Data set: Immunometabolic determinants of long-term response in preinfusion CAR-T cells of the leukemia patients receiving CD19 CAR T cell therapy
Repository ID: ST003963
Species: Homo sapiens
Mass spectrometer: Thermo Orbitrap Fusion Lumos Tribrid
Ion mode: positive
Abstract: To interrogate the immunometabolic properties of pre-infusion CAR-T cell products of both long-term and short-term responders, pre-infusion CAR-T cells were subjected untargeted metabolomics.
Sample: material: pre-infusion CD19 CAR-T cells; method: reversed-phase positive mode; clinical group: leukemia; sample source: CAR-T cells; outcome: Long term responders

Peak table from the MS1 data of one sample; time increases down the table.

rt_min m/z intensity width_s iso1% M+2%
0.05 113.1073 1.7e6 3 5 -
0.10 149.0449 2.3e6 31 6 6
0.12 136.0617 6.8e6 7 - -
0.13 167.0554 1.5e6 33 5 -
0.20 118.0862 1.7e6 11 8 -
0.28 143.0815 1.9e6 49 - -
0.28 199.1693 1.8e6 48 14 -
0.29 124.0523 1.9e6 7 - -
0.37 118.0862 1.8e6 12 - -
0.38 113.9636 1.5e6 7 - -
0.50 136.0617 7.4e6 37 6 -
0.62 374.0988 2.4e6 51 - -
0.62 118.0862 1.8e6 13 - -
0.65 124.0523 2.1e6 7 - -
0.65 123.0553 2.1e6 43 - -
0.66 445.1201 1.8e6 50 - -
0.68 371.1013 5.4e7 51 35 19
0.68 268.2456 3.9e6 50 18 -
0.71 131.1178 2.4e6 44 7 -
0.71 159.1128 1.7e6 48 11 -
0.73 124.0523 2.1e6 2 - -
0.75 105.0033 4.7e6 2 - -
0.77 223.0637 9.7e6 48 - -
0.77 125.9863 2.4e6 3 6 -
0.78 151.0353 7.0e6 4 3 15
0.80 128.0193 3.7e7 6 3 15
0.80 129.0200 4.8e6 7 8 -
0.80 125.9863 2.9e6 4 5 -
0.80 111.0094 2.6e6 6 7 -
0.80 146.0299 1.8e6 6 13 15
0.81 110.0087 1.9e7 6 4 15
0.81 105.0033 7.3e6 5 13 18
0.81 132.9981 4.5e6 6 2 14
0.81 200.9730 1.8e6 6 24 23
0.81 218.9836 1.8e6 6 - -
0.82 124.0523 2.1e6 7 8 -
0.86 272.9445 6.9e6 3 17 14
0.86 408.9194 5.3e6 3 16 15
0.86 544.8944 4.2e6 3 19 -
0.86 680.8690 4.1e6 3 25 -
0.86 340.9320 3.9e6 3 - -
0.86 612.8817 3.7e6 3 25 14
0.86 748.8566 3.6e6 3 30 -
0.86 816.8441 3.5e6 3 32 20
0.86 476.9068 3.3e6 3 - -
0.86 204.9569 3.3e6 3 - -
0.86 884.8310 3.2e6 3 30 21
0.86 288.9219 2.5e6 3 - -
0.86 424.8964 1.7e6 3 - -
0.86 861.8345 1.6e6 3 - -
0.87 952.8185 2.5e6 3 31 -
0.87 793.8477 2.0e6 2 35 -
0.87 827.8416 1.9e6 3 - -
0.87 759.8538 1.8e6 3 - -
0.87 725.8603 1.7e6 3 59 -
0.87 691.8666 1.7e6 3 - -
0.87 895.8287 1.7e6 3 - -
0.87 929.8224 1.6e6 4 - -
0.88 997.8097 1.9e6 4 - -
0.90 711.3530 2.4e6 3 68 -
0.90 1133.4497 2.1e6 3 - -
0.91 838.8382 9.8e7 4 14 4
0.91 906.8259 6.8e7 4 15 4
0.91 974.8131 4.4e7 4 17 5
0.91 1042.8004 2.9e7 4 16 -
0.91 736.8577 2.8e7 4 12 -
0.91 668.8703 2.7e7 4 11 -
0.91 804.8450 2.5e7 3 12 -
0.91 872.8321 2.2e7 3 12 -
0.91 940.8194 1.9e7 3 15 -
0.91 1110.7874 1.8e7 3 - -
0.91 600.8829 1.6e7 3 9 -
0.91 1008.8068 1.5e7 3 - -
0.91 744.8454 1.3e7 3 17 -
0.91 710.8509 1.3e7 3 13 -
0.91 1076.7935 1.3e7 3 - -
0.91 1178.7744 1.3e7 3 - -
0.91 676.8577 1.2e7 4 16 -
0.91 778.8383 1.1e7 3 17 -
0.91 812.8324 1.1e7 3 18 -
0.91 846.8256 1.1e7 3 19 -
0.91 880.8200 9.9e6 3 - -
0.91 1144.7800 9.4e6 3 - -
0.91 642.8634 9.0e6 3 19 -
0.91 1246.7619 8.6e6 3 - -
0.91 737.3595 7.7e6 3 - -
0.91 948.8070 7.7e6 3 23 -
0.91 914.8127 7.7e6 3 - -
0.91 1212.7668 7.6e6 3 - -
0.91 839.3402 6.9e6 3 - -
0.91 771.3531 6.8e6 3 - -
0.91 669.3720 6.6e6 3 46 -
0.91 1016.7938 6.3e6 3 - -
0.91 907.3275 6.3e6 3 161 -
0.91 608.8722 6.0e6 4 - -
0.91 1314.7487 6.0e6 3 - -
0.91 982.8001 5.9e6 3 - -
0.91 941.3211 5.8e6 3 - -
0.91 975.3148 5.5e6 3 134 -
0.91 1280.7543 5.5e6 3 - -
0.91 1009.3086 5.4e6 3 - -
0.91 873.3339 5.3e6 3 - -
0.91 1084.7813 5.0e6 3 23 -
0.91 990.7869 4.9e6 3 - -
0.91 1043.3020 4.7e6 3 101 -
0.91 1050.7870 4.7e6 3 24 -
0.91 1077.2957 4.2e6 3 - -
0.91 1111.2890 4.1e6 3 - -
0.91 635.3783 3.9e6 3 - -
0.91 1145.2827 3.6e6 3 - -
0.91 601.3847 3.5e6 3 42 -
0.91 1213.2700 3.3e6 2 - -
0.91 1220.7559 3.2e6 3 - -
0.91 847.3273 3.0e6 3 69 -
0.91 813.3340 3.0e6 3 67 -
0.91 745.3465 2.8e6 3 81 -
0.91 310.9131 2.7e6 5 - -
0.91 1288.7417 2.6e6 3 - -
0.91 1002.8011 2.6e6 2 - -
0.91 1025.4632 2.6e6 2 - -
0.91 1065.4627 2.5e6 3 - -
0.91 1450.7239 2.5e6 2 - -
0.91 574.8761 2.5e6 3 - -
0.91 1254.7485 2.4e6 3 - -
0.91 820.8196 2.3e6 3 - -
0.91 1138.7746 2.2e6 2 - -
0.91 915.3144 2.2e6 3 - -
0.91 956.7932 2.2e6 2 - -
0.91 1070.7874 2.0e6 3 - -
0.91 1126.7617 2.0e6 3 - -
0.91 1048.1252 1.9e6 3 - -
0.91 1184.0993 1.8e6 2 - -
0.91 1229.4242 1.8e6 2 - -
0.91 1065.7968 1.8e6 3 - -
0.91 1383.2371 1.8e6 2 - -
0.91 1119.2763 1.7e6 3 - -
0.91 983.3016 1.7e6 3 - -
0.91 1133.7836 1.6e6 4 - -
0.92 226.9516 2.3e8 6 3 1
0.92 430.9139 1.2e8 5 7 3
0.92 702.8639 1.1e8 4 11 4
0.92 770.8511 1.0e8 4 11 4
0.92 634.8764 8.7e7 4 11 3
0.92 566.8889 8.1e7 4 9 3
0.92 498.9015 7.8e7 5 8 3
0.92 362.9265 6.9e7 5 6 2
0.92 158.9640 3.6e7 6 - -
0.92 242.9255 1.9e7 5 - -
0.92 294.9390 1.7e7 5 - -
0.92 446.8879 1.4e7 5 - -
0.92 718.8380 1.0e7 3 - -
0.92 786.8253 1.0e7 3 - -
0.92 378.9004 9.5e6 5 - -
0.92 854.8123 8.9e6 4 - -
0.92 514.8753 8.3e6 4 - -
0.92 650.8505 8.1e6 3 - -
0.92 703.3655 7.4e6 3 - -
0.92 582.8629 7.3e6 4 - -
0.92 805.3468 7.0e6 3 - -
0.92 922.7998 6.7e6 4 - -
0.92 1058.7748 4.0e6 3 - -
0.92 779.3397 3.5e6 3 54 -
0.92 752.8316 3.0e6 3 - -
0.92 881.3212 2.8e6 3 - -
0.92 677.3590 2.6e6 3 70 -
0.92 1017.2953 2.6e6 3 - -
0.92 684.8441 2.5e6 3 - -
0.92 888.8062 2.1e6 3 - -
0.92 643.3652 2.0e6 3 88 -
0.93 594.8368 2.3e7 2 - -
0.93 393.0834 1.9e7 7 31 19
0.93 526.8493 1.8e7 2 - -
0.93 504.8675 1.3e7 2 - -
0.93 833.8249 3.6e6 2 - -
0.93 765.8370 3.6e6 2 - -
0.93 731.8438 3.5e6 3 - -
0.93 178.2864 2.2e6 5 - -
0.93 867.8189 1.7e6 3 - -
0.93 174.9380 1.7e6 4 - -
0.94 624.8475 2.5e7 2 - -
0.94 692.8348 2.3e7 2 - -
0.94 556.8600 2.1e7 2 - -
0.94 488.8726 2.1e7 2 - -
0.94 760.8220 2.1e7 2 - -
0.94 322.8869 1.9e7 2 - -
0.94 828.8098 1.5e7 2 - -
0.94 300.9050 1.5e7 2 - -
0.94 436.8798 1.5e7 2 - -
0.94 232.9175 1.3e7 2 - -
0.94 254.8994 1.1e7 2 - -
0.94 896.7966 9.6e6 2 - -
0.94 694.8326 8.6e6 2 - -
0.94 368.8924 7.1e6 2 - -
0.94 390.8744 6.9e6 2 - -
0.94 964.7836 4.6e6 2 - -
0.94 186.9120 3.4e6 3 - -
0.95 216.9227 5.6e7 2 - -
0.95 420.8851 3.0e7 2 - -
0.95 218.9197 1.9e7 2 - -
0.95 312.8581 6.8e6 2 - -
